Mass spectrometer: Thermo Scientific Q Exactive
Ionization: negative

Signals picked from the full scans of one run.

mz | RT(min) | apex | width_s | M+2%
162.866 | 7.73 | 5.4e4 | 9 | -
365.011 | 7.73 | 5.0e4 | 9 | -
136.863 | 7.75 | 4.4e5 | 76 | -
276.977 | 7.75 | 4.2e5 | 9 | 41
96.970 | 7.75 | 3.9e5 | 80 | -
130.957 | 7.75 | 2.6e5 | 49 | -
116.972 | 7.75 | 2.5e5 | 77 | -
263.063 | 7.75 | 2.0e5 | 10 | -
121.032 | 7.75 | 1.8e5 | 27 | -
96.922 | 7.75 | 1.7e5 | 40 | -
98.967 | 7.75 | 1.6e5 | 80 | -
323.010 | 7.75 | 1.6e5 | 9 | -
144.045 | 7.75 | 1.4e5 | 157 | -
329.922 | 7.75 | 1.1e5 | 17 | -
275.981 | 7.75 | 1.0e5 | 10 | -
118.969 | 7.75 | 8.9e4 | 77 | -
236.063 | 7.75 | 8.8e4 | 27 | -
94.030 | 7.75 | 8.7e4 | 39 | -
222.990 | 7.75 | 8.0e4 | 9 | -
151.062 | 7.75 | 7.8e4 | 20 | -
138.860 | 7.75 | 7.2e4 | 117 | -
217.061 | 7.75 | 7.2e4 | 14 | -
213.051 | 7.75 | 7.1e4 | 30 | -
265.060 | 7.75 | 7.1e4 | 10 | -
291.013 | 7.75 | 7.0e4 | 9 | -
222.968 | 7.75 | 6.5e4 | 16 | -
162.842 | 7.75 | 5.8e4 | 13 | -
325.008 | 7.75 | 5.5e4 | 6 | -
145.040 | 7.75 | 5.3e4 | 74 | -
102.038 | 7.75 | 4.8e4 | 67 | -
168.044 | 7.75 | 4.7e4 | 12 | -
92.025 | 7.75 | 4.1e4 | 81 | -
233.062 | 7.75 | 4.0e4 | 6 | -
150.056 | 7.78 | 4.5e5 | 14 | -
128.999 | 7.78 | 4.0e5 | 17 | -
204.043 | 7.78 | 3.8e5 | 12 | -
187.039 | 7.78 | 3.8e5 | 14 | -
223.028 | 7.78 | 3.4e5 | 17 | -
220.030 | 7.78 | 3.3e5 | 20 | -
135.894 | 7.78 | 3.1e5 | 85 | -
